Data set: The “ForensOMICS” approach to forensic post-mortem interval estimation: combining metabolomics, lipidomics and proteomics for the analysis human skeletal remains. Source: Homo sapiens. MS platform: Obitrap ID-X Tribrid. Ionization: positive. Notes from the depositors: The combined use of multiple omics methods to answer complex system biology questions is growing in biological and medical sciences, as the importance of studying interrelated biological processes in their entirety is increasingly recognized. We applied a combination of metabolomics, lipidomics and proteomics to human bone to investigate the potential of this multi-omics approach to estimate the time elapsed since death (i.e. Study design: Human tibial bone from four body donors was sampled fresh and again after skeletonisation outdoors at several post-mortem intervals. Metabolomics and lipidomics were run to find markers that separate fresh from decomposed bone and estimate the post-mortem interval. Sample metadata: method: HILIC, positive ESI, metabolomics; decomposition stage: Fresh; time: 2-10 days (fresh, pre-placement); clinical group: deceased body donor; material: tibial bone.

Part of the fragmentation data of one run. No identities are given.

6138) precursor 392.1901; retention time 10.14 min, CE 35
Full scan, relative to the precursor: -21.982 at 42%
- ++++ (>60%): 392.1903
- ++ (5-25%): 71.0250 81.9452 97.0312

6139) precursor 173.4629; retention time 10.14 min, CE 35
- ++++ (>60%): 55.0600 58.0650 70.0647 73.0303 73.9336 90.1107 138.0830

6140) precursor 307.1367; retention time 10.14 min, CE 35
- ++++ (>60%): 307.1368
- ++ (5-25%): 80.8725 90.9762 180.2184 232.0588

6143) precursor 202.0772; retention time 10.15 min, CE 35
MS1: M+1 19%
- ++++ (>60%): 202.0770
- ++ (5-25%): 86.0596 131.0808
- + (<5%): 169.1064 182.2248

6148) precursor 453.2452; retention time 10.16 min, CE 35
- ++++ (>60%): 70.0648
- +++ (25-60%): 71.0134 75.9717 76.9853 176.8858 193.1841 339.1891 389.3792 427.9525 453.2433

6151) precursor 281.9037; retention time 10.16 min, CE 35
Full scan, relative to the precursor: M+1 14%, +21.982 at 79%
- ++++ (>60%): 90.9762
- +++ (25-60%): 73.9329 76.0698 192.0533

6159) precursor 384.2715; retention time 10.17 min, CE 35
- ++++ (>60%): 70.0648 117.0903 367.2690 384.2713
- +++ (25-60%): 69.9962 129.9747

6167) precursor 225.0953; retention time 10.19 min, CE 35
- ++++ (>60%): 173.4570 225.0951
- +++ (25-60%): 78.5533 87.7645 91.7081 98.6505 136.4481 149.8753 172.3602 173.4661
- ++ (5-25%): 53.8441 118.4298 126.3000

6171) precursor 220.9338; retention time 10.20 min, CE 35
- ++++ (>60%): 90.9761 173.4614
- +++ (25-60%): 61.8112 69.3260 81.2260 83.7385 97.2471 98.6943 107.6009 131.7693 157.5919

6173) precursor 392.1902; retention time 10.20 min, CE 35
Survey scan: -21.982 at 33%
- ++++ (>60%): 392.1899
- ++ (5-25%): 65.9305 116.0833 128.0351 131.1190 137.1481 153.1176 179.0472

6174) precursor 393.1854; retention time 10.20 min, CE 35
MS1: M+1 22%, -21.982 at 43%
- ++++ (>60%): 393.1858
- ++ (5-25%): 77.9868 140.0714 162.8282 304.9191 324.0196 348.1627

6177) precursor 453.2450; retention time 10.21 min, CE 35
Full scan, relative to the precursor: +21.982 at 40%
- ++++ (>60%): 70.0647 453.2448
- +++ (25-60%): 72.0887 122.1596 145.9967 155.0807 187.9595 216.0556 228.1339 298.1841 306.6671 450.9789

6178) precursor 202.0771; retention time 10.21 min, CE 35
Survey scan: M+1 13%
- ++++ (>60%): 202.0769
- ++ (5-25%): 86.0596 131.0809
- + (<5%): 192.9426

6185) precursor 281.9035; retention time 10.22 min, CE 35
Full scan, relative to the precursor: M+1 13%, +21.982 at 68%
- ++++ (>60%): 67.9927 90.9762 128.1650 164.2065 194.8633

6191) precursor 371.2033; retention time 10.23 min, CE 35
- ++++ (>60%): 173.4628
- +++ (25-60%): 70.0649
- ++ (5-25%): 71.3838 72.5069 82.9640 266.1125 350.5533

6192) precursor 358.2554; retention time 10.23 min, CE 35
- ++++ (>60%): 70.0647 326.8443 358.2538
- +++ (25-60%): 68.0861 83.0060 85.1088 124.1191 157.2057 165.0991 335.3119

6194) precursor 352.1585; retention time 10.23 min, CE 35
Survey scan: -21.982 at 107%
- ++++ (>60%): 352.1582
- +++ (25-60%): 265.1263
- ++ (5-25%): 116.9772 166.1181 216.8544 225.9468 322.1471 324.2816

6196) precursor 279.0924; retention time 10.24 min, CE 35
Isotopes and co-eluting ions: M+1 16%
- ++++ (>60%): 80.0843 93.9071 116.0592 121.9222 204.1560

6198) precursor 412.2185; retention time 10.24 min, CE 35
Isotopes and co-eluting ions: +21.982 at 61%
- ++++ (>60%): 90.9760 200.1281 242.1489
- +++ (25-60%): 92.1177 118.0241 119.9906 149.9845 185.9453 270.2054 324.0905 387.3324

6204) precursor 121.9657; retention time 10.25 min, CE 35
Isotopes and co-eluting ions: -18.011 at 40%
- ++++ (>60%): 52.0518 93.0568

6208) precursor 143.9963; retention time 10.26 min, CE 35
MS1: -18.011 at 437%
- ++++ (>60%): 98.0960
- +++ (25-60%): 84.9595 140.0219

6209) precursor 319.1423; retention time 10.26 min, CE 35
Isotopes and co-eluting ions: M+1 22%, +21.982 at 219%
- ++++ (>60%): 70.0649 115.0860
- +++ (25-60%): 143.8289 194.7742 265.7877

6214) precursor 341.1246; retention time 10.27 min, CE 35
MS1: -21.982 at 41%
- ++++ (>60%): 277.1263
- +++ (25-60%): 250.1027 341.1244
- ++ (5-25%): 177.0843 193.0692 277.3458

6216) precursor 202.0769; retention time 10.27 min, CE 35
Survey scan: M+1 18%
- ++++ (>60%): 202.0769
- ++ (5-25%): 147.3573 147.3669 147.3766 173.4595
- + (<5%): 52.3811 63.2710 64.3988 70.4914 109.1365 147.3390 147.3470 147.3855

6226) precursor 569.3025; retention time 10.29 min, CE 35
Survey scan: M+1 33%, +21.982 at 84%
- ++++ (>60%): 569.3057
- +++ (25-60%): 138.8687 520.1994
- ++ (5-25%): 74.0731 89.0595 90.8924 274.0369 401.2154

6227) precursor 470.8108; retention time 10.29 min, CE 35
- ++++ (>60%): 235.2513 316.7784 332.9744 377.1575 407.4696 407.9825

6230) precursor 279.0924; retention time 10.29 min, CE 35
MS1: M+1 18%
- ++++ (>60%): 60.0152 63.9630 143.8473 161.1628 178.0648

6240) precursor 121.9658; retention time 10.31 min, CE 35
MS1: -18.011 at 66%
- ++++ (>60%): 92.0499 95.8562 118.8341

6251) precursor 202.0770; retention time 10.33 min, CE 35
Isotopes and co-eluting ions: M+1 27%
- ++++ (>60%): 202.0769
- ++ (5-25%): 72.0803 114.0907
- + (<5%): 86.0956 88.9097 102.0907 189.9170

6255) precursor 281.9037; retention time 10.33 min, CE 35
- ++++ (>60%): 90.9762
- +++ (25-60%): 58.0737 60.0300 74.9094 76.0392 97.9321 103.9851 120.0747
